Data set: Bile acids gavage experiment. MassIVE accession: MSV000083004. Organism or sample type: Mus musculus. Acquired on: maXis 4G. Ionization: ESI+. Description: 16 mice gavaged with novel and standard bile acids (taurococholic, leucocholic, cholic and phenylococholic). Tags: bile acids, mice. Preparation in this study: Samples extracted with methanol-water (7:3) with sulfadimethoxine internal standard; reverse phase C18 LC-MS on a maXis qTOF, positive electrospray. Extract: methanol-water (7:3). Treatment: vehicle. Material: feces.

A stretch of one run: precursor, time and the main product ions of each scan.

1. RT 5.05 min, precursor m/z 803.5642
strong (>30%): 341.2461 359.2566
medium (5-30%): 373.2715 355.2646 379.2966 342.2495 361.2809 356.2626 360.2578 377.2671 343.2541
weak (<5%): 374.2693 359.1870 337.2454 323.2368 311.2211 277.2158 344.2592

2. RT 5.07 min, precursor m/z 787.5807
strong (>30%): 379.2931 361.2820
medium (5-30%): 380.2966 362.2824 379.2420 344.2541 355.2590 356.2663 365.3106
weak (<5%): 373.2694 363.2846 245.1854 383.1954 383.3228 381.2986

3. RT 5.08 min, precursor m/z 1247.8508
strong (>30%): 431.2749
medium (5-30%): 839.5620 432.2733 837.5438 373.2675 429.2581 840.5670 838.5374 426.3221 449.2858 430.2585
weak (<5%): 374.2709 447.2659 391.2996 433.2711 839.4820 356.2635 841.5599

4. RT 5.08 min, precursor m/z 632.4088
strong (>30%): 177.0540 223.0946 355.2635
medium (5-30%): 373.2715 178.0572 431.2661 224.1005 166.0887 469.2516 264.1512 130.1291 145.0268 98.0705 204.0991 181.0963 297.1291 412.1026 512.2302

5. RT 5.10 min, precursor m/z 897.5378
strong (>30%): 373.2706 491.3091 355.2628
medium (5-30%): 374.2768 473.3055 356.2603 492.3121 389.2599 371.2566 379.2917 474.3073
weak (<5%): 391.2894 353.2323 390.2650 493.3150 338.2556 487.2292 247.1659

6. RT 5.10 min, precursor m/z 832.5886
strong (>30%): 389.2643 373.2733 353.2439 371.2576
medium (5-30%): 390.2736 355.2567 354.2448 424.2958 429.2540 407.2730 425.3059 109.1045 335.2295 491.3155 374.2777 408.2732 336.2327 426.3140

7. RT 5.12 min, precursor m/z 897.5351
strong (>30%): 373.2713 355.2612
medium (5-30%): 374.2748 356.2676 491.3069 391.2845 407.2814 389.2628 371.2578 353.2384
weak (<5%): 337.2599 390.2736 136.0749 357.2698 800.5883 374.2037 545.2361

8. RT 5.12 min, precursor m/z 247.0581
strong (>30%): 217.0124 189.0159
medium (5-30%): 161.0224 218.0159 133.0306 235.0210 95.0116 105.0341 174.1255 219.0226
weak (<5%): 164.1055 190.0222 147.0044 202.9459 181.0115 233.0294 190.1496 236.0344

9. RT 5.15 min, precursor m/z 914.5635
strong (>30%): 373.2726 408.3065 374.2740
medium (5-30%): 355.2633 391.2828 356.2631 409.3140 512.2665 506.2775 507.2864 888.4918 504.2573 427.3236 431.2662 504.3051 424.3015 870.4812 472.3364

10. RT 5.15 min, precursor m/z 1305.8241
strong (>30%): 373.2717 391.2823
medium (5-30%): 374.2749 799.5703 800.5717 897.5397 355.2586 392.2844 817.5922 898.5358 818.5894
weak (<5%): 426.3237 375.2749 356.2702

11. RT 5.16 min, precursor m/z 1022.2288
strong (>30%): 391.2815 817.5806 373.2712 818.5834
medium (5-30%): 392.2849 374.2748 819.5865 355.2610
weak (<5%): 393.2886 356.2633

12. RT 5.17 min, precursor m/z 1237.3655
strong (>30%): 817.5815 839.5602 818.5850 426.3160 391.2848 840.5681 431.2761
medium (5-30%): 373.2690 819.5939 392.2857 841.5733 355.2628 432.2786 427.3304 820.5891 389.2663 428.3321
weak (<5%): 393.2866

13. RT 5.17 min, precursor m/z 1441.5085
strong (>30%): 817.5820 839.5667 818.5827 426.3197 840.5644
medium (5-30%): 819.5898 391.2797 373.2700 841.5684 834.6060 427.3214 431.2769
weak (<5%): 392.2866 820.5958 835.6028

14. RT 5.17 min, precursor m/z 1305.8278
strong (>30%): 373.2708 391.2820
medium (5-30%): 799.5685 374.2758 392.2841 897.5489 800.5704 817.5770 355.2596 898.5430
weak (<5%): 356.2615 371.2554 818.5801

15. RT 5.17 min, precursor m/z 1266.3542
strong (>30%): 817.5821 391.2843 897.5411 818.5839 373.2661
medium (5-30%): 898.5417 899.5370 799.5752 374.2798 392.2865 801.5759 820.5948 839.5861 819.5732 800.6058 451.2404 409.2936
weak (<5%): 432.2740

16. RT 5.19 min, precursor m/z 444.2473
strong (>30%): 138.0917 251.1748
medium (5-30%): 207.1490 122.0611 140.1065 139.0957 228.0480 235.1448
weak (<5%): 444.2453 135.1173 256.0345 80.0527

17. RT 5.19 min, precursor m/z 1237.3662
strong (>30%): 817.5853 839.5674 818.5834 426.3173 391.2809 431.2769 840.5732
medium (5-30%): 392.2907 427.3218 819.5887 373.2642 374.2714 841.5775 834.5906 355.2589 432.2889 817.5049 800.5555

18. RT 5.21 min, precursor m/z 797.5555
strong (>30%): 371.2531 373.2688 353.2462 355.2610 372.2582
medium (5-30%): 356.2647 374.2708 311.2044 354.2475 389.2673 335.2333 235.1708 357.2706 180.0975 391.2932 137.0614 193.1201 390.1604

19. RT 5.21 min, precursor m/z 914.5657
strong (>30%): 373.2737 408.3100 355.2635
medium (5-30%): 374.2723 506.2725 391.2848 409.3161 356.2682 871.4900 371.2606 375.2812
weak (<5%): 389.2674 834.4573 353.2471 505.2656 148.0467 429.2503 113.0994

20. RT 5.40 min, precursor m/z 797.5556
strong (>30%): 355.2608 373.2713 389.2660
medium (5-30%): 356.2630 374.2750 353.2454 337.2509 390.2726 371.2505 177.0526 391.2107 343.2614 372.2700 319.2389 213.1598
weak (<5%): 354.2419 441.2680 147.1133

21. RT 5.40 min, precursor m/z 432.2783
strong (>30%): 432.2808 149.0977 175.1104 161.1277 145.1041
medium (5-30%): 197.1386 107.0505 135.1189 389.2723 133.0982 123.0830 199.1426 193.1230 429.2622 231.1712 177.1167 138.0540 147.1158

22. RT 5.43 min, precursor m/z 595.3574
strong (>30%): 180.1017
medium (5-30%): 238.0874 188.0702 181.1058 303.1710
weak (<5%): 210.0905 344.1641 468.2449 323.1680 205.0974 191.0618 159.0914 351.1636

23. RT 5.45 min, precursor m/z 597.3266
strong (>30%): 238.0862 180.1004 210.0903 323.1723
medium (5-30%): 351.1703 239.0903 256.0965 188.0686 324.1734 303.1654 147.1177 229.1549 86.0987 228.0914 308.1646 181.1027 79.0557 116.0720

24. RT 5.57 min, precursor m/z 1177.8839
strong (>30%): 357.2771
medium (5-30%): 358.2790 375.2861 376.2910
weak (<5%): 785.5914 359.2812

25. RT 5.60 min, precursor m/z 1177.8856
strong (>30%): 357.2748
medium (5-30%): 358.2812 375.2856
weak (<5%): 786.6010 376.2928 785.5919

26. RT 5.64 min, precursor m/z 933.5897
strong (>30%): 617.3275 615.3130 618.3342 619.3436
medium (5-30%): 313.1479 315.1689 616.3227 325.1539
weak (<5%): 303.1658 620.3197 316.1674 202.0779 147.0406 209.0611 327.1624 545.3305 208.0548 611.2778

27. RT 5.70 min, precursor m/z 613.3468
strong (>30%): 313.1503 202.0823 208.0579 162.0548 325.1502
medium (5-30%): 190.0515 335.2314 315.1631 353.2490 314.1540 95.0866 355.2556 490.2296 206.0426
weak (<5%): 281.1548 210.0612 297.1245 611.3524

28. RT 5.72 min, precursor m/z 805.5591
strong (>30%): 413.2644 415.2789
medium (5-30%): 414.2709 412.2621 499.3361 213.1236 416.2946 357.2547 358.2710 369.2556 368.1504 375.2821 400.9707 411.2529 344.1833 301.1722
weak (<5%): 135.1183 249.1798

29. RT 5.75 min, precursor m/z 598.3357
strong (>30%): 162.0543 208.0601 180.1008 190.0488
medium (5-30%): 355.2592 163.0593 181.1044 209.0626 191.0493
weak (<5%): 303.1705 304.1771

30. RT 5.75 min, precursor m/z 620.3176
strong (>30%): 230.0420 540.0035 620.3157
medium (5-30%): 477.9851 455.9832 475.9870 331.9533 231.0451 558.0225 162.0547 393.9690 415.9698 333.9478 351.9491 315.1628 208.0624 202.0821 395.9636

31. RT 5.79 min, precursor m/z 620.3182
strong (>30%): 230.0419 540.0068 620.3167
medium (5-30%): 477.9843 231.0465 558.0201 393.9671 413.2627 331.9610 351.9648 279.2279 413.9705 559.0151 455.9890 415.9685 274.9413
weak (<5%): 541.0197 149.0962

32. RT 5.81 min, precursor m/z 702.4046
strong (>30%): 333.1799
medium (5-30%): 279.2273 337.2336 334.1840 474.2565 180.1030 371.1143 147.0466 287.1762 297.1637 384.2345 301.1936 181.0548 225.1662 699.2751 379.1554 297.2447 259.1395

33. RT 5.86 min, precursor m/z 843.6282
strong (>30%): 357.2756 373.2740 415.3177
medium (5-30%): 355.2599 397.3056 358.2852 398.3136 339.2705 391.2805 374.2751 396.2925 195.1414 121.1026 395.2879 453.1796 356.2705 309.2639 279.2294

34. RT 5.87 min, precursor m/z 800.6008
strong (>30%): 413.2642 391.2825 373.2716
medium (5-30%): 392.2853 355.2614 414.2680 374.2760 309.2560 356.2645
weak (<5%): 393.2905 408.3099 337.2527

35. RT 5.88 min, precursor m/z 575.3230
strong (>30%): 271.1779 299.1719
medium (5-30%): 320.1829 319.1798 272.1835 116.0732 172.1168 229.1480 300.1821 145.0617 206.0984 182.0828 413.2615 121.1048 186.1343 414.2726 124.1159 161.0898

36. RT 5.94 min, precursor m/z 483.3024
strong (>30%): 228.0491 256.0414 483.3000
medium (5-30%): 274.0502 341.1273 149.0964 229.0500 353.2041 187.1466 190.1246 481.2744 161.0553 185.0922 335.1894 445.2980 210.1306 177.0930 405.2107

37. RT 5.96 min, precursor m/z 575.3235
strong (>30%): 271.1790 299.1725
medium (5-30%): 319.1793 272.1790 172.1145 229.1551 206.0982 412.2550 116.0694 142.9428
weak (<5%): 237.1947 258.1275 175.1504 300.1823 573.2459 158.0970 320.1729 137.0979

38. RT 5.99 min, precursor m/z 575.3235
strong (>30%): 271.1800 299.1709
medium (5-30%): 319.1812 272.1802 158.0964 172.1147 206.0984 347.1731 229.1520 124.1111 412.2592 300.1764 116.0732 320.1921
weak (<5%): 159.1159 299.2502 86.0966 233.1257

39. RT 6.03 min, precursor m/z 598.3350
strong (>30%): 162.0543 208.0593 190.0489 355.2603
medium (5-30%): 146.0596 163.0579 356.2633 209.0619 191.0526
weak (<5%): 245.1517

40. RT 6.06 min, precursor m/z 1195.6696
strong (>30%): 208.0586
medium (5-30%): 598.3344 580.3242 209.0618 355.2607 599.3351 581.3293
weak (<5%): 562.3138 356.2610 162.0561 620.3193

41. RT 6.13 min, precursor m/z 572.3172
strong (>30%): 299.2557
medium (5-30%): 158.0793 140.0707 300.2660 122.0597 294.0741 220.0348 277.0887 142.9369 176.0913 500.2782 159.0843 455.3075 519.3090 570.3333
weak (<5%): 301.2643 181.1208 159.1147

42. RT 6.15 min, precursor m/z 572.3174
strong (>30%): 299.2545 158.0809
medium (5-30%): 122.0626 300.2589 176.0923 140.0686 220.0352 142.9425 263.1309 95.0504 146.0567 437.2653 518.2003 95.0853 341.1964 139.0852 159.0780 86.0630

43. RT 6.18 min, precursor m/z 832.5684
strong (>30%): 440.2755 299.2566
medium (5-30%): 422.2639 441.2785 300.2620 379.2212 216.0611
weak (<5%): 268.2635 423.2678 442.2812

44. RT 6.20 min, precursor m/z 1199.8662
strong (>30%): 807.5718 415.2792 808.5748
medium (5-30%): 416.2823 809.5787 433.2899
weak (<5%): 786.5936 410.3242 434.2927 785.5877

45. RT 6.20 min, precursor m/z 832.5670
strong (>30%): 440.2738 299.2552
medium (5-30%): 422.2641 441.2770 438.3557 300.2568 379.2212 439.3577
weak (<5%): 216.0627 268.2626 423.2634

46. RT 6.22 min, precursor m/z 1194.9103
strong (>30%): 415.2793 807.5721 410.3235 785.5909
medium (5-30%): 786.5939 357.2758 411.3275 433.2885 375.2869 808.5757 787.5966 358.2806 416.2804
weak (<5%): 376.2906

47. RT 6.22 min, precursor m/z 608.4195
strong (>30%): 357.2754
medium (5-30%): 358.2822 467.2661 421.2778 359.2792 357.2314 599.4115 449.2513 195.1381
weak (<5%): 261.1759 204.1857 588.3645 147.1101 451.2610 351.1465 412.2808 432.2495 285.1281

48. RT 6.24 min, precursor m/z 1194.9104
strong (>30%): 415.2788 807.5737 410.3232 785.5905
medium (5-30%): 786.5939 357.2771 413.2638 433.2891 411.3267 375.2889 408.3093 808.5748 787.5971 416.2849 414.2691 358.2817
weak (<5%): 805.5582

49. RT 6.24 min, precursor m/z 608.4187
strong (>30%): 357.2747
medium (5-30%): 358.2794 337.2697 175.1488 339.2677 467.2545 449.2488 158.0818 243.2163 207.1327 266.1734
weak (<5%): 450.2577 176.0967 468.2764 556.3014 359.2891 599.4313 215.1750

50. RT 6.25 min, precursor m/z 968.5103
strong (>30%): 968.5085
medium (5-30%): 357.2750 580.3436 575.3295 924.4746
weak (<5%): 358.2780 577.3014 574.3466 494.3128 578.3340 516.3197 192.0536 574.3097 579.3392 581.3619 576.3749 211.1599 572.2428

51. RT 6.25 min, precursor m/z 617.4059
strong (>30%): 357.2754
medium (5-30%): 358.2783 313.2739 359.2834 263.1936 339.2682 321.2558
weak (<5%): 163.1461 428.2111 221.1519 243.2112 207.1375 375.2879 449.1927 314.2737 193.1231 189.1617 397.3058

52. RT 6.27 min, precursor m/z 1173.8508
strong (>30%): 357.2761 785.5896 375.2867
medium (5-30%): 783.5759 786.5939 358.2792 784.5772 373.2707 767.5811 376.2913 393.2974
weak (<5%): 765.5636

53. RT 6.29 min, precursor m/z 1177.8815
strong (>30%): 357.2766 785.5901 375.2871 786.5939
medium (5-30%): 358.2801 783.5746 376.2905 787.5972 784.5799 767.5807 393.2983 373.2729
weak (<5%): 768.5848 393.2602 359.2838

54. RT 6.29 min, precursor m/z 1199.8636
strong (>30%): 415.2789 413.2640 807.5740 808.5769
medium (5-30%): 414.2677 416.2816 433.2881 805.5582 809.5791 806.5544
weak (<5%): 434.2950 417.1619 417.2882 410.3327

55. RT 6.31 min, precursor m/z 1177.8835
strong (>30%): 357.2766 785.5919 375.2852
medium (5-30%): 358.2803 786.5933 393.2595 376.2902 783.5712 787.5991
weak (<5%): 394.2618 767.5736 373.2689 393.2950 359.2798 339.2693

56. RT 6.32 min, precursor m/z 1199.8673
strong (>30%): 415.2803 413.2664 807.5720
medium (5-30%): 808.5714 416.2839 433.2872 417.1652 414.2694 809.5901 805.5582
weak (<5%): 520.3328 417.2851 806.5598 415.2233

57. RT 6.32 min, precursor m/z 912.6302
strong (>30%): 184.0720 520.3370
medium (5-30%): 521.3408 542.3122
weak (<5%): 185.0729 520.2717 522.3358

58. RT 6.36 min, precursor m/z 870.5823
strong (>30%): 478.2903 337.2718 479.2915
medium (5-30%): 460.2815 542.3173 338.2732 263.2368 461.2734 417.2307 192.0602 174.0563 480.2951 501.3543 357.2740 393.2592 331.2224 394.2585 479.3333

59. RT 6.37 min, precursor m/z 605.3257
strong (>30%): 214.0450 413.2646
medium (5-30%): 605.3259 215.0476 414.2631
weak (<5%): 431.2724

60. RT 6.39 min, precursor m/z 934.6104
strong (>30%): 542.3196
medium (5-30%): 543.3237 104.1084 483.2443 520.3369 544.3251
weak (<5%): 192.0660
